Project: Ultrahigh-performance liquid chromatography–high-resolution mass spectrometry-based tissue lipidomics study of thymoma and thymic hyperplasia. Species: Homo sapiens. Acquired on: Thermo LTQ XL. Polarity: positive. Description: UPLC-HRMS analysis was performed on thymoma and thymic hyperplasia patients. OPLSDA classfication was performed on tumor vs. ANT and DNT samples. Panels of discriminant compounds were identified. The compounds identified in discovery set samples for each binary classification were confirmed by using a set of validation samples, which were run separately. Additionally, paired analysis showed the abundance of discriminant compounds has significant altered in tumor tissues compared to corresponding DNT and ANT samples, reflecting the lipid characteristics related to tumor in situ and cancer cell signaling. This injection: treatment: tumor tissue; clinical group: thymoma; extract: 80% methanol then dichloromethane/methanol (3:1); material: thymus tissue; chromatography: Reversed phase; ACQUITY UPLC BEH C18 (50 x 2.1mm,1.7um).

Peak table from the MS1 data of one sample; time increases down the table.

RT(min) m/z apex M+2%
12.08 118.086 9.6e4 -
12.09 868.668 1.9e4 -
12.09 198.228 1.6e4 -
12.11 900.681 1.4e4 -
12.14 845.608 2.6e4 -
12.17 848.652 7.1e4 -
12.17 798.601 1.7e4 -
12.17 384.363 1.4e4 -
12.19 867.666 6.1e4 -
12.20 844.605 5.0e4 -
12.20 198.230 1.4e4 -
12.22 813.684 1.0e5 10
12.24 384.336 2.1e4 -
12.25 773.625 5.4e4 -
12.25 646.576 3.3e4 -
12.25 780.628 1.7e4 -
12.25 780.556 1.2e4 -
12.28 831.694 4.9e4 14
12.28 892.677 1.8e4 -
12.30 772.623 1.3e5 -
12.30 806.604 1.8e4 -
12.31 818.590 5.9e4 10
12.31 803.634 5.5e4 -
12.31 384.337 1.9e4 -
12.31 802.570 1.5e4 -
12.33 828.645 1.5e4 -
12.35 198.233 1.6e4 -
12.36 773.653 5.5e4 -
12.36 780.565 1.4e4 -
12.38 788.594 1.3e4 -
12.44 384.336 1.9e4 -
12.46 875.670 1.6e4 -
12.54 118.086 1.0e5 -
12.54 874.667 3.3e4 -
12.54 198.230 1.6e4 -
12.55 825.680 1.7e4 -
12.57 167.013 7.9e4 -
12.59 508.507 1.5e4 -
12.60 899.730 2.7e4 -
12.65 898.727 4.7e4 -
12.65 103.131 3.2e4 -
12.72 586.540 3.3e4 -
12.72 591.495 1.4e4 -
12.73 829.677 2.9e4 -
12.80 776.642 2.5e4 -
12.81 852.673 2.9e4 -
12.83 690.604 1.1e5 7
12.83 667.526 3.8e4 12
12.83 683.500 3.6e4 -
12.83 384.336 2.0e4 -
12.84 429.416 1.3e4 -
12.86 782.606 1.2e5 9
12.86 617.511 6.3e4 -
12.86 800.652 6.1e4 18
12.86 830.680 1.3e4 -
12.88 640.587 1.0e5 6
12.88 688.587 5.4e4 -
12.88 826.657 1.7e4 -
12.89 122.096 1.7e4 -
12.91 633.485 4.4e4 9
12.91 130.159 2.0e4 -
12.94 825.656 8.1e4 -
12.94 614.562 2.9e4 -
12.94 198.232 1.4e4 -
12.99 142.026 1.6e4 -
13.07 659.501 2.8e4 -
13.07 198.235 1.3e4 -
13.09 643.526 3.1e4 -
13.10 666.603 8.8e4 -
13.10 552.571 4.0e4 -
13.12 184.073 4.7e4 -
13.15 667.605 2.6e4 -
13.15 384.337 2.0e4 -
13.17 429.420 1.8e4 -
13.17 429.416 1.5e4 -
13.17 429.392 1.5e4 -
13.17 198.237 1.3e4 -
13.20 125.986 2.8e4 -
13.22 782.595 3.0e4 -
13.35 436.341 2.2e4 -
13.35 961.925 2.0e4 20
13.37 623.645 1.0e5 6
13.37 798.599 1.9e4 -
13.37 429.396 1.4e4 -
13.37 115.123 1.3e4 -
13.38 186.044 9.8e4 -
13.38 113.107 2.5e4 -
13.38 457.436 1.7e4 -
13.38 111.091 1.7e4 -
13.38 427.389 1.5e4 -
13.40 125.107 1.7e4 -
13.41 167.013 8.0e4 -
13.43 708.511 1.7e4 -
13.43 827.671 1.7e4 -
13.43 338.329 1.4e4 -
13.45 104.107 1.8e4 -
13.46 431.411 2.3e4 -
13.48 832.620 3.9e4 14
13.48 103.123 2.7e4 -
13.50 304.300 2.4e4 -
13.51 664.587 3.6e4 -
13.51 384.335 1.8e4 -
13.53 643.526 2.3e4 -
13.60 675.676 2.5e4 -
13.63 640.576 1.7e4 -
13.66 789.669 1.4e4 -
13.69 814.645 3.4e4 -
13.74 426.319 3.0e4 -
13.74 813.794 2.6e4 -
13.74 813.582 2.5e4 -
13.74 813.569 2.3e4 -
13.74 813.781 2.1e4 -
13.74 813.848 1.6e4 -
13.74 813.533 1.5e4 -
13.74 832.654 1.4e4 -
13.76 813.611 4.3e4 -
13.76 813.539 1.4e4 -
13.77 835.665 1.2e5 -
13.77 813.717 1.1e5 15
13.77 200.103 1.4e4 -
13.77 813.474 1.4e4 -
13.79 814.717 5.6e4 40
13.79 883.646 5.0e4 -
13.79 897.635 1.4e4 -
13.80 825.668 1.6e4 -
13.82 836.667 5.3e4 8
13.82 814.749 2.5e4 -
13.82 203.424 2.4e4 -
13.82 851.638 2.4e4 -
13.83 972.733 8.4e4 17
13.83 813.747 4.0e4 18
13.83 813.808 1.8e4 -
13.85 813.629 3.9e4 -
13.86 813.771 3.6e4 -
13.86 814.569 2.6e4 -
13.86 813.798 2.1e4 -
13.88 384.336 2.1e4 -
13.88 813.827 1.4e4 -
13.88 813.546 1.3e4 -
13.89 756.590 2.9e4 -
13.89 813.593 2.0e4 -
13.89 787.635 1.4e4 -
13.89 732.592 1.3e4 -
13.91 594.581 2.7e4 -
13.94 892.678 1.1e5 15
13.94 809.650 1.5e4 -
13.96 826.676 7.1e4 9
13.96 688.586 2.6e4 -
13.96 814.746 1.3e4 -
13.97 813.658 5.6e4 -
13.97 628.600 1.8e4 -
13.97 1029.951 1.5e4 -
13.97 841.705 1.4e4 -
14.00 668.594 2.7e4 -
14.02 839.699 1.1e5 -
14.02 691.671 4.4e4 10
14.02 817.669 1.9e4 -
14.02 787.614 1.4e4 -
14.02 356.352 1.3e4 -
14.02 628.550 1.3e4 -
14.03 652.623 1.9e4 -
14.03 200.100 1.4e4 -
14.05 767.687 4.5e4 14
14.05 866.661 3.5e4 -
14.05 918.692 2.2e4 -
14.07 654.566 4.2e4 -
14.07 826.666 2.6e4 -
14.07 692.618 1.3e4 -
14.08 669.543 1.7e4 -
14.08 384.369 1.3e4 -
14.10 384.356 3.2e4 -
14.14 814.654 3.6e4 -
14.14 813.612 2.2e4 -
14.16 813.660 7.8e4 -
14.16 384.339 3.4e4 -
14.16 384.360 3.1e4 -
14.16 924.743 2.8e4 -
14.17 868.678 9.9e4 13
14.19 896.712 1.0e5 18
14.21 648.592 1.7e4 -
14.22 813.730 3.9e4 -
14.22 384.337 2.8e4 -
14.24 800.617 6.2e4 -
14.24 832.661 5.7e4 12
14.24 813.650 5.0e4 -
14.24 925.746 1.8e4 -
14.24 200.104 1.4e4 -
14.25 850.631 2.1e4 28
14.25 338.331 1.4e4 -
14.27 708.614 7.7e4 12
14.27 782.607 6.1e4 12
14.27 384.329 1.7e4 -
14.28 774.601 1.1e5 10
14.28 902.698 4.1e4 18
14.28 824.614 3.4e4 -
14.28 818.589 2.9e4 -
14.30 384.335 2.5e4 -
14.31 784.667 9.0e4 9
14.31 592.602 3.9e4 41
14.33 593.597 4.8e4 -
